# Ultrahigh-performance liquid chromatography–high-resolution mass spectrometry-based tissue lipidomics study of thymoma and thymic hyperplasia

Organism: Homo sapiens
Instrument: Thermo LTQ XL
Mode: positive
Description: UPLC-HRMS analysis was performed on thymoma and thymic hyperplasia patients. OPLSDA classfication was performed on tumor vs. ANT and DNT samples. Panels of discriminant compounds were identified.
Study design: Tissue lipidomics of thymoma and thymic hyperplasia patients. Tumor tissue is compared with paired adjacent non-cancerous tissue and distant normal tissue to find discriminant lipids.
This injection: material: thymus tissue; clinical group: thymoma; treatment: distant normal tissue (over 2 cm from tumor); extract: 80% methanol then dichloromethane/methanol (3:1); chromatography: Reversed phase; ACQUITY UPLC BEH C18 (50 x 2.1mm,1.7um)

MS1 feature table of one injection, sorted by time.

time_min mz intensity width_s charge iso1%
5.99 660.638 1.6e4 59 - -
5.99 606.558 8.0e3 8 1 34
5.99 790.535 7.2e3 8 1 54
6.01 810.525 1.7e4 15 - -
6.04 121.122 1.0e5 14 - -
6.04 794.566 1.1e4 14 - -
6.06 738.505 4.1e4 10 1 32
6.06 151.096 9.8e3 22 - -
6.06 811.528 8.4e3 14 - -
6.08 429.404 6.6e4 54 - -
6.11 906.603 1.1e4 14 1 66
6.13 822.597 3.2e4 9 1 48
6.13 654.564 9.1e3 10 1 35
6.15 196.778 7.1e3 5 - -
6.16 283.299 2.0e4 7 - -
6.16 631.494 1.1e4 7 1 29
6.18 240.268 6.2e4 9 1 10
6.18 241.252 1.2e4 8 - -
6.18 494.491 1.0e4 6 1 25
6.20 177.033 1.0e5 42 - -
6.20 680.580 8.5e3 16 - -
6.22 522.595 8.2e3 46 - -
6.23 544.455 2.7e4 33 1 27
6.23 266.284 1.2e4 8 - -
6.27 572.486 3.1e4 9 1 19
6.27 809.566 8.7e3 6 1 46
6.29 827.660 1.0e4 13 1 66
6.30 714.505 5.3e4 9 1 31
6.30 848.613 1.0e4 8 1 58
6.32 132.101 1.0e5 7 - -
6.32 828.547 1.3e4 9 1 45
6.34 806.519 1.2e4 11 1 47
6.34 806.638 9.6e3 9 1 46
6.34 806.497 8.0e3 12 - -
6.37 770.568 8.5e4 10 1 41
6.37 576.548 7.2e4 8 1 28
6.37 1024.675 4.9e4 10 1 51
6.37 1041.700 1.1e4 10 1 51
6.39 132.101 1.0e5 4 - -
6.39 121.122 9.7e4 7 - -
6.39 802.592 1.1e4 9 1 41
6.39 764.540 1.0e4 9 1 55
6.39 582.506 8.8e3 10 1 31
6.40 858.597 2.8e4 9 1 49
6.42 145.169 7.0e4 34 - -
6.42 171.149 4.2e4 63 - -
6.42 691.573 8.8e3 10 1 42
6.44 792.587 2.5e4 9 1 47
6.44 138.054 1.0e4 39 - -
6.44 661.641 7.2e3 41 - -
6.49 510.486 4.6e4 6 1 27
6.49 555.544 7.8e3 6 1 44
6.49 552.497 7.7e3 6 1 30
6.53 750.561 1.0e4 12 1 56
6.53 602.563 9.8e3 10 1 53
6.53 198.677 7.1e3 5 - -
6.54 773.536 6.8e4 15 - -
6.54 775.541 7.7e3 15 - -
6.54 905.589 7.6e3 9 - -
6.54 841.522 7.3e3 7 1 49
6.56 704.638 2.5e4 6 - -
6.56 890.571 7.8e3 11 1 67
6.57 703.625 4.8e4 5 1 45
6.57 716.051 3.5e4 14 - -
6.57 703.235 7.1e3 12 - -
6.59 708.556 2.0e4 11 - -
6.59 707.581 1.9e4 15 - -
6.59 703.332 1.5e4 7 2 89
6.59 156.352 1.3e4 4 - -
6.59 716.552 1.3e4 15 - -
6.59 703.253 1.2e4 14 1 56
6.59 703.895 1.2e4 11 3 67
6.59 703.880 1.1e4 12 3 68
6.59 703.318 1.1e4 13 2 118
6.59 703.226 9.6e3 7 - -
6.59 766.571 9.3e3 12 1 78
6.59 703.212 8.2e3 12 - -
6.59 704.214 7.6e3 10 - -
6.61 703.487 4.9e4 9 1 41
6.61 706.593 3.7e4 8 1 17
6.61 156.240 2.7e4 7 - -
6.61 1066.833 2.6e4 11 - -
6.61 704.489 2.2e4 12 1 31
6.61 706.509 1.7e4 7 - -
6.61 703.798 1.6e4 10 2 57
6.61 703.871 1.5e4 6 2 43
6.61 703.274 1.4e4 6 2 125
6.61 703.928 1.1e4 8 3 75
6.61 703.160 9.2e3 7 1 67
6.61 704.164 9.1e3 8 - -
6.61 704.122 9.0e3 13 3 166
6.61 704.060 8.6e3 9 1 64
6.61 1068.352 7.9e3 9 - -
6.61 704.012 7.4e3 9 3 121
6.61 702.575 7.2e3 12 - -
6.62 725.553 8.8e4 13 1 33
6.62 176.021 2.1e4 10 - -
6.62 703.295 1.8e4 11 2 88
6.62 703.288 1.7e4 7 2 66
6.62 703.903 1.2e4 12 3 73
6.62 703.311 1.1e4 7 2 120
6.62 704.806 9.2e3 6 1 60
6.62 704.022 8.5e3 10 3 100
6.62 703.996 8.0e3 8 3 79
6.62 429.254 8.0e3 8 - -
6.62 704.130 7.5e3 8 - -
6.64 704.544 5.3e4 12 1 36
6.64 704.631 3.4e4 10 1 23
6.64 685.564 2.4e4 9 1 27
6.64 704.431 1.7e4 7 1 41
6.64 703.842 1.2e4 14 2 72
6.64 703.304 1.2e4 9 2 132
6.64 704.038 8.5e3 8 3 71
6.64 704.030 8.3e3 9 3 77
6.64 704.853 7.7e3 12 - -
6.64 703.104 7.6e3 12 - -
6.64 1068.813 7.4e3 9 - -
6.65 704.608 6.9e4 11 1 15
6.65 1067.334 4.3e4 10 2 72
6.65 175.896 3.3e4 15 - -
6.65 774.538 2.5e4 16 - -
6.65 704.653 2.0e4 14 - -
6.65 703.886 1.4e4 9 2 87
6.65 703.340 1.4e4 9 2 112
6.65 787.527 1.3e4 38 - -
6.65 703.920 1.3e4 10 2 75
6.65 703.362 1.2e4 15 1 54
6.65 703.946 1.1e4 7 3 67
6.65 184.073 1.0e4 9 - -
6.65 703.855 1.0e4 17 3 69
6.65 703.258 1.0e4 8 1 72
6.65 703.242 1.0e4 10 1 65
6.65 703.981 8.6e3 10 3 87
6.65 698.189 8.5e3 10 - -
6.65 703.962 8.2e3 13 3 111
6.65 1065.846 7.7e3 7 2 84
6.65 703.145 7.3e3 9 - -
6.67 703.640 7.9e4 7 1 44
6.67 703.517 7.8e4 11 1 38
6.67 715.549 5.4e4 11 - -
6.67 704.519 3.7e4 11 1 27
6.67 703.697 3.2e4 10 1 47
6.67 776.576 1.6e4 11 1 56
6.67 709.542 1.6e4 11 - -
6.67 766.538 1.1e4 5 - -
6.67 706.502 9.7e3 10 - -
6.67 703.939 8.4e3 13 3 99
6.67 703.193 7.9e3 16 - -
6.67 704.116 7.7e3 13 3 193
6.67 704.243 7.4e3 6 - -
6.67 704.203 7.4e3 10 - -
6.67 703.219 7.3e3 13 - -
6.68 703.508 4.9e4 13 1 47
6.68 703.456 2.7e4 13 1 64
6.68 703.390 1.7e4 11 3 132
6.68 176.146 1.4e4 16 - -
6.68 703.325 1.2e4 12 2 101
6.68 703.974 1.2e4 12 - -
6.68 704.396 8.7e3 7 3 102
6.68 703.954 8.4e3 12 3 91
6.70 703.615 9.4e4 16 - -
6.70 703.534 5.4e4 5 - -
6.71 198.674 9.7e3 18 - -
6.73 786.524 2.5e4 34 - -
6.73 794.693 8.9e3 24 - -
6.74 804.607 8.5e3 10 1 49
6.74 179.463 7.4e3 8 - -
6.76 536.502 7.3e4 8 1 35
6.76 733.537 4.9e4 12 - -
6.76 733.581 3.6e4 12 - -
6.76 732.687 1.0e4 6 - -
6.76 721.583 8.5e3 12 1 62
6.76 734.530 8.2e3 9 - -
6.76 730.043 8.0e3 10 2 101
6.76 732.411 7.8e3 9 3 104
6.76 185.376 7.6e3 9 - -
6.78 732.494 2.7e4 9 1 46
6.78 786.577 2.6e4 13 - -
6.78 754.534 2.5e4 15 - -
6.78 768.589 2.1e4 11 1 54
6.78 732.649 1.5e4 10 1 37
6.78 732.663 1.2e4 10 1 48
6.78 755.050 1.2e4 8 2 65
6.79 782.353 8.4e3 11 3 194
6.81 183.140 1.7e4 13 - -
6.81 804.563 1.2e4 5 - -
6.81 189.238 9.4e3 9 - -
6.81 429.261 8.5e3 20 - -
6.81 783.706 7.6e3 7 - -
6.82 195.645 2.6e4 12 2 16
6.82 782.808 1.4e4 5 - -
6.82 782.328 1.4e4 7 3 191
6.82 783.678 9.5e3 8 1 67
6.82 782.245 8.3e3 5 2 129
6.82 183.391 8.0e3 12 - -
6.82 792.570 7.7e3 16 1 56
6.82 782.864 7.3e3 8 - -
6.84 804.548 3.5e4 10 1 59
6.84 783.627 2.4e4 9 1 30
6.84 196.778 2.4e4 10 - -
